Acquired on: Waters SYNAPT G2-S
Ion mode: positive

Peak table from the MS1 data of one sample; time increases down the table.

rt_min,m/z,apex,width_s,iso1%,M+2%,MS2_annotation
15.41,283.0468,3.0e3,219,22,-,
15.49,341.0169,5.9e3,212,-,-,
15.49,342.0171,2.6e3,119,-,-,
15.63,415.0354,6.7e3,224,-,-,
15.63,815.6390,2.3e3,17,-,-,
15.63,194.8865,1.9e3,70,-,-,
15.69,357.0669,3.0e3,123,-,-,
15.69,801.6332,1.8e3,32,43,-,
15.77,841.6678,4.2e3,20,50,-,
15.77,815.6501,3.8e3,17,50,-,
15.77,794.7197,3.5e3,29,62,-,
15.77,835.7456,2.9e3,37,52,-,
15.77,768.7031,2.4e3,29,64,-,
15.77,846.7539,1.9e3,32,-,-,
15.77,192.8886,1.9e3,74,-,-,
15.77,847.7514,1.8e3,25,-,-,
15.77,806.7185,1.6e3,25,62,-,
15.83,782.7201,4.3e3,24,43,9,
15.83,829.6644,3.7e3,29,67,-,
15.83,820.7364,3.7e3,17,52,-,
15.83,808.7347,3.7e3,29,42,-,
15.83,803.6493,3.3e3,29,34,28,
15.83,809.7330,3.1e3,20,-,-,
15.83,789.6340,2.9e3,25,67,20,
15.83,834.7493,2.6e3,24,-,-,
15.83,801.6892,2.2e3,25,40,-,
15.83,804.6499,1.7e3,24,52,-,
15.89,796.7342,6.6e3,29,43,14,C49H98NO6+
15.89,843.6800,6.0e3,25,48,-,
15.89,848.7670,5.7e3,25,63,-,
15.89,822.7509,5.6e3,29,82,-,
15.89,817.6647,5.5e3,25,57,28,
15.89,268.9779,3.0e3,114,-,-,
15.89,827.7038,1.8e3,25,69,-,
15.89,815.7038,1.8e3,24,63,-,
15.97,355.0691,1.2e4,245,-,-,
15.97,810.7500,6.7e3,29,51,12,TG 47:0; C50H96O6 [M+NH4]+
15.97,831.6786,5.4e3,33,53,26,
15.97,836.7654,4.1e3,32,-,-,
15.97,837.7641,3.8e3,29,-,-,
15.97,207.0324,3.0e3,229,-,-,
16.03,824.7656,8.3e3,29,47,15,
16.03,845.6931,6.1e3,32,62,23,
16.03,838.7804,4.2e3,37,50,18,
16.03,266.9988,3.7e3,131,-,-,
16.03,551.5007,2.2e3,36,49,-,
16.03,829.7153,2.1e3,32,74,-,
16.03,324.9857,1.8e3,143,-,-,
16.03,841.6568,1.8e3,54,-,-,
16.03,577.5161,1.7e3,29,49,-,
16.11,326.9652,4.5e3,111,-,-,
16.11,416.0358,2.8e3,217,-,-,
16.11,357.0119,2.7e3,184,-,-,
16.11,343.9916,2.6e3,193,-,-,
16.11,817.6546,1.7e3,29,-,-,
16.17,538.1570,2.0e3,36,-,-,
16.25,759.5663,3.0e3,15,-,-,
16.25,786.5953,2.2e3,24,-,-,
16.37,417.0330,2.1e3,225,-,-,
16.45,356.0696,4.4e3,234,-,-,
16.64,537.1639,4.4e3,209,-,-,
16.64,429.0873,2.6e3,261,-,-,
16.64,221.0845,2.2e3,81,23,-,
16.64,503.1057,2.0e3,232,-,-,
16.78,538.1622,3.3e3,168,-,-,
16.78,310.2005,2.6e3,245,-,-,
16.84,551.6295,3.4e3,160,23,-,
16.84,614.1772,2.5e3,69,-,-,
16.92,763.2146,3.6e3,192,-,-,
16.92,297.0455,2.6e3,177,-,-,
17.06,371.0638,2.3e3,229,39,-,
17.12,612.1802,1.5e4,250,38,-,
17.12,209.1652,3.1e3,135,-,-,
17.20,758.2182,6.6e4,281,-,-,
17.20,760.2172,4.1e4,281,44,-,
17.20,686.1988,3.6e4,257,44,20,
17.20,610.1816,3.2e4,269,-,-,
17.26,536.1631,7.9e3,242,-,-,
17.46,237.1958,1.6e3,222,-,-,
17.54,357.0672,2.5e3,135,-,-,
17.60,759.2189,4.8e4,281,-,-,
17.60,614.1783,2.7e3,160,-,-,
17.60,689.1962,2.6e3,220,-,-,
17.60,664.4542,1.7e3,242,-,-,
17.68,684.2000,6.9e4,249,63,-,
17.68,611.1823,2.0e4,257,-,-,
17.80,762.2156,8.9e3,298,-,-,
17.80,282.0511,2.4e3,114,-,-,
17.88,308.1851,3.2e3,241,-,-,
18.02,327.2007,1.7e3,208,-,-,
18.02,124.0873,1.6e3,188,-,-,
18.36,133.0864,1.9e3,220,-,-,
19.17,214.2529,1.8e3,204,-,-,
19.37,837.2371,1.7e3,89,-,-,
20.12,752.2319,2.1e3,281,-,-,
20.32,726.2264,2.8e3,151,-,-,
20.53,725.2258,3.8e3,174,-,-,
20.73,153.0905,2.6e3,45,-,-,
20.79,726.2344,1.8e3,52,-,-,
20.93,727.2255,2.3e3,82,-,-,
21.01,803.2422,4.3e3,281,36,-,
22.15,782.1451,1.8e3,126,-,-,
